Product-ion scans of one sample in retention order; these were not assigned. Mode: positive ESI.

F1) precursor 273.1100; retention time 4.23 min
256.1408   999, 255.0893   299, 156.1646   124, 213.1353   82, 227.2552   55, 199.1321   54, 171.1770   52, 231.1595   46, 123.0166   39, 140.1786   39, 240.8745   38, 258.2200   33, 141.0328   33, 95.0790   32, 229.1514   30, 232.0175   29, 181.0636   29, 215.1674   28, 113.0737   27, 157.0793   26, 200.2486   25, 223.2129   25.

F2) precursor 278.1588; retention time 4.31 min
215.0825   999, 260.1009   426, 261.1748   261, 181.1233   175, 204.1449   149, 243.1455   148, 220.2114   77, 115.0784   50, 143.1034   46, 141.1393   43, 227.2489   38, 218.1646   35, 129.0906   34, 125.1002   33, 233.1914   30, 217.1828   30, 186.0932   28, 123.0837   25, 237.0298   25, 212.7627   25, 113.1074   24, 97.0694   24.

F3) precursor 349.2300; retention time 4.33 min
331.2482   999, 332.1779   379, 233.1544   374, 247.1176   267, 291.1450   255, 149.0548   241, 289.1582   239, 340.7710   222, 261.1370   166, 313.3261   124, 305.0461   114, 274.2724   95, 303.3568   94, 277.1990   85, 251.1411   81, 245.1794   74, 179.0604   74, 235.1712   69, 265.1856   69, 314.3451   64, 119.0404   63, 317.2095   63.

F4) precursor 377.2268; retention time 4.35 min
359.2679   999, 368.3519   263, 317.0636   233, 360.2198   211, 303.1796   205, 329.2020   177, 247.1000   152, 313.1593   130, 319.1349   124, 271.1559   121, 197.1084   116, 318.1232   110, 260.1261   94, 342.1838   91, 335.1214   91, 211.2030   90, 279.0630   86, 213.0404   82, 289.0621   82, 137.0583   78, 331.2322   76, 285.2724   76.

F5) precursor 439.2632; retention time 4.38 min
421.2317   999, 379.2749   431, 422.2422   407, 381.2231   228, 380.3011   225, 365.2400   175, 403.2992   168, 341.1209   162, 393.3386   153, 327.1748   145, 311.2910   130, 344.2007   113, 407.3824   107, 253.1280   104, 333.3059   100, 296.2971   94, 357.1284   93, 363.1297   93, 377.3326   93, 181.0362   91, 325.2127   90, 348.9965   88.

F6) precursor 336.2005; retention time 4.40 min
319.2259   999, 318.2471   696, 301.0945   649, 123.0940   421, 115.0494   260, 101.0368   205, 291.2153   187, 242.9774   183, 201.1141   158, 261.1576   149, 169.1319   118, 157.1809   110, 143.1029   109, 251.1139   96, 95.1315   86, 139.1339   72, 284.8306   70, 295.1130   70, 111.1065   66, 276.3303   64, 99.1191   60, 304.1855   60.

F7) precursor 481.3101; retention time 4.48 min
387.2812   999, 369.2003   951, 405.3131   891, 463.2766   728, 473.0522   626, 157.1454   388, 423.2769   329, 361.3163   234, 421.2278   216, 123.1279   179, 464.2183   166, 407.3164   132, 353.4135   121, 373.4465   108, 295.2267   99, 351.2281   86, 115.1216   78, 393.3067   69, 335.3690   68, 329.3241   63, 464.9826   62, 437.3177   62.

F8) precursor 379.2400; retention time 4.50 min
361.2372   999, 362.1502   290, 319.2310   219, 251.2805   135, 321.1078   127, 347.1017   124, 343.2628   113, 363.0067   109, 335.2314   105, 333.2319   98, 265.1324   96, 303.1698   93, 320.2601   84, 307.3747   83, 344.3715   80, 247.1698   76, 370.7640   73, 140.1503   67, 315.2701   64, 126.8948   63, 294.9630   63, 301.1382   62.

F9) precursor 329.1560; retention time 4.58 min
255.0981   999, 197.0712   360, 137.0260   263, 183.0570   239, 195.0981   206, 181.0539   172, 123.0424   95, 269.1571   87, 239.0501   49, 237.0757   46, 311.2402   45, 138.0444   31, 139.0757   31, 164.9867   30, 253.0765   26, 251.0606   20.

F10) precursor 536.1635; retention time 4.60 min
299.0609   999, 281.0504   568, 149.0445   491, 415.0354   449, 344.9755   206, 167.0550   186, 359.0274   164, 221.0837   106, 223.0629   106, 341.0168   71, 239.0945   59, 225.0421   34, 503.1060   30, 326.9648   26, 355.0679   23.

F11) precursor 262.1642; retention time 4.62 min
104.9922   999, 244.1342   620, 140.1419   576, 164.9280   568, 91.9117   429, 113.0599   410, 164.9124   406, 252.8677   403, 128.1102   365, 107.9789   339.

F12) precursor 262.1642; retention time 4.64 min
227.1155   999, 245.1584   865, 244.3096   440, 185.2236   237, 217.2146   168, 127.0711   139, 113.1504   109, 187.1964   80, 201.1980   67, 202.1931   63, 188.1027   58, 167.0411   58, 234.1880   55, 171.1663   54, 245.8892   42, 221.1881   37, 179.1293   32, 231.0807   30, 220.2669   30, 83.1126   26, 190.7896   26, 141.1212   23.

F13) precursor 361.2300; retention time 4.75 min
123.0414   999, 197.0778   946, 255.1197   888, 137.0567   867, 155.0676   816, 213.1094   592, 211.0938   568, 139.0724   519, 287.1457   504, 271.1140   485, 269.1345   410, 181.0830   382, 195.0990   324, 229.1028   295, 329.1570   228, 183.0631   225, 138.0652   177, 179.1033   172, 169.0836   169, 153.0889   140, 213.0553   115, 192.9011   98.

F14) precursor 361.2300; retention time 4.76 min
287.1392   999, 197.1060   824, 343.2611   653, 155.1131   518, 271.1503   451, 213.1561   432, 229.1611   421, 211.0931   398, 255.1467   364, 123.0928   288, 329.2061   280, 326.2844   273, 344.2582   270, 301.0591   262, 317.1826   239, 269.2491   231, 137.0396   226, 139.1087   213, 195.2038   211, 315.1734   186, 209.1428   154, 327.2384   142.

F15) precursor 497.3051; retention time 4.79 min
479.2633   999, 439.3565   956, 437.2695   739, 421.3891   612, 423.3182   346, 453.3274   327, 385.2642   313, 365.3137   300, 367.2962   286, 399.0933   275, 309.3080   246, 412.2216   235, 283.2762   230, 435.2663   219, 403.2498   192, 157.0382   189, 351.1218   185, 193.1696   175, 438.2237   166, 420.6581   161, 289.2361   150, 293.3219   133.

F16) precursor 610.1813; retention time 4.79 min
285.0087   999, 355.0689   939, 221.0838   515, 299.0608   430, 149.0444   426, 239.0942   276, 281.0500   262, 418.9940   190, 400.9838   188, 167.0548   153, 344.9756   148, 415.0346   67, 225.0422   61, 268.9767   51, 359.0273   35, 266.9976   32.

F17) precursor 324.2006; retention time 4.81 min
140.1429   999, 306.1710   829, 306.2039   504, 95.0137   310, 253.7854   307, 189.0369   301, 257.9178   289.

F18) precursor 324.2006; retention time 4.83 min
306.2615   999, 278.2324   362, 307.0792   324, 264.1585   227, 224.2161   192, 292.1615   170, 222.2088   119, 281.2406   107, 288.2897   102, 152.0455   89, 263.0617   86, 266.0048   83, 248.2544   82, 250.2013   78, 237.8721   76, 277.1495   73, 239.0972   71, 280.0966   68, 267.1943   60, 261.1451   58, 273.0806   58, 186.9888   57.

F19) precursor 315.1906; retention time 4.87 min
102.0933   999, 123.0970   190, 184.1831   135, 299.1393   125, 298.2400   91, 281.2477   62, 255.2604   52, 128.1179   28, 271.1379   26.

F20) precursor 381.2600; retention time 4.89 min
363.3130   999, 321.0996   639, 293.2422   262, 335.2697   191, 307.1496   183, 323.0701   159, 209.1331   117, 364.2709   116, 223.2414   104, 349.2188   102, 337.1468   101, 233.1499   100, 249.1404   97, 211.0948   91, 351.2908   90, 277.1912   88, 193.1342   80, 123.0390   77, 237.1384   75, 99.1121   70, 215.2042   63, 265.1848   61.

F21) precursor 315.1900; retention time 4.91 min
297.2685   999, 269.2016   487, 187.1758   368, 241.1902   305, 298.2081   298, 255.2792   272, 257.1732   210, 183.0830   195, 273.3382   172, 279.1743   166, 227.2141   163, 285.2190   134, 259.1381   126, 165.1833   121, 217.2713   121, 280.2317   107, 271.3197   105, 223.1507   90, 229.2002   87, 180.9149   85, 137.1203   81, 122.9655   79.

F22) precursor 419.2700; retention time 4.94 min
401.2169   999, 345.2034   585, 213.0932   493, 271.1964   425, 287.1452   422, 197.1535   414, 211.1175   363, 293.2477   303, 127.0686   287, 329.2605   262, 327.2068   256, 227.1491   239, 255.1540   232, 313.1878   225, 275.2605   213, 359.2183   212, 269.1958   207, 195.1554   201, 383.3531   168, 373.3390   144, 362.8789   134, 402.0453   128.

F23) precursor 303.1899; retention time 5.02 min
285.1910   999, 286.1158   520, 213.1511   305, 269.1851   137, 261.1677   116, 277.0193   100, 226.8703   99, 228.1440   98, 271.1221   90, 268.2459   86, 187.1860   86, 261.9716   86, 225.1661   82, 246.1976   82, 123.1304   81, 256.1836   71, 247.2281   71, 243.1160   69, 211.0887   67, 259.0599   66, 185.1290   65, 241.2007   65.

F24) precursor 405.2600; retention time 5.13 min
387.2250   999, 388.2082   457, 345.1759   322, 347.2200   298, 342.3870   216, 331.1657   154, 369.2866   142, 330.1665   130, 197.2302   124, 293.0662   106, 361.3615   103, 334.8645   87, 255.2603   84, 371.3925   82, 370.0484   82, 285.2168   78, 222.7512   75, 213.0580   74, 360.1348   73, 289.1032   71, 287.1337   69, 184.2013   66.

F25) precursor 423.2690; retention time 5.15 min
140.1430   999, 240.2317   544, 251.1245   495, 293.1370   449, 204.1165   432, 340.1291   410, 363.1880   408, 123.0794   405, 172.7983   398, 128.9518   392, 223.0347   383, 270.9618   382, 368.4316   382, 241.9370   377, 232.7441   361, 279.1581   350, 208.8502   335.

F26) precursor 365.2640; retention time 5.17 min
307.1517   999, 123.0801   978, 127.0748   758, 137.0963   749, 119.0854   636, 113.0593   635, 277.1765   602, 140.1427   582, 109.1012   496, 99.0802   481, 123.1161   448, 347.2140   434, 109.0653   431, 185.0412   428, 305.1334   404, 99.0450   391, 347.1779   373, 279.7639   365, 297.7622   361, 136.8260   358, 338.3209   356, 164.9282   354.

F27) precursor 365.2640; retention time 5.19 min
347.2509   999, 307.3589   181, 289.2460   110, 305.2262   110, 319.3634   102, 211.1035   100, 265.1705   99, 277.1909   90, 291.1732   86, 179.1326   83, 348.3272   82, 267.2707   72, 293.3197   70, 235.1900   67, 113.1467   65, 123.1655   64, 308.1343   61, 227.2442   60, 99.1215   59, 306.7530   59, 321.3386   59, 127.1177   55.

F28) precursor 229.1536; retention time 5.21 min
169.1171   999, 96.0514   939, 156.0908   687, 211.1096   488, 183.0827   240, 70.0831   131, 193.2024   130, 155.1615   123, 123.1318   56, 138.1823   53, 154.1154   52, 151.1369   52, 212.1023   48, 197.1510   48, 116.1072   42, 184.1734   40, 102.1244   40, 141.1541   39, 171.0115   39, 201.0290   37, 169.8259   24.

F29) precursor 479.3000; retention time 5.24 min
461.2675   999, 421.3621   597, 419.0971   347, 462.1766   283, 443.4365   236, 385.2422   183, 447.4059   149, 402.3008   143, 359.2087   130, 435.2841   129, 339.1500   123, 375.1917   100, 446.5224   89, 293.2786   83, 405.3928   79, 213.1617   78, 467.6773   75, 416.2231   75, 381.4123   75, 295.2383   74, 337.2512   73, 361.0866   64.

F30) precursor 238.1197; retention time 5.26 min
156.1129   999, 166.1047   354, 220.1349   312, 180.1087   249, 124.0985   212, 139.0831   195, 138.1169   154, 221.1439   87, 219.1869   71, 196.0896   69, 181.1042   68, 195.1628   66, 179.1433   50, 113.0913   43, 155.1744   35, 178.2092   31, 197.0070   30, 166.8892   26, 156.8248   25, 141.1691   25, 181.9032   21.

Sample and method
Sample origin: Homo sapiens
Acquired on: LTQ Orbitrap Velos
Extract: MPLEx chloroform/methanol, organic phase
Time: 12 h
Treatment: mock infection
Method: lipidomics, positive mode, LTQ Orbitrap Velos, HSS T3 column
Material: primary human airway epithelial cells
Dataset: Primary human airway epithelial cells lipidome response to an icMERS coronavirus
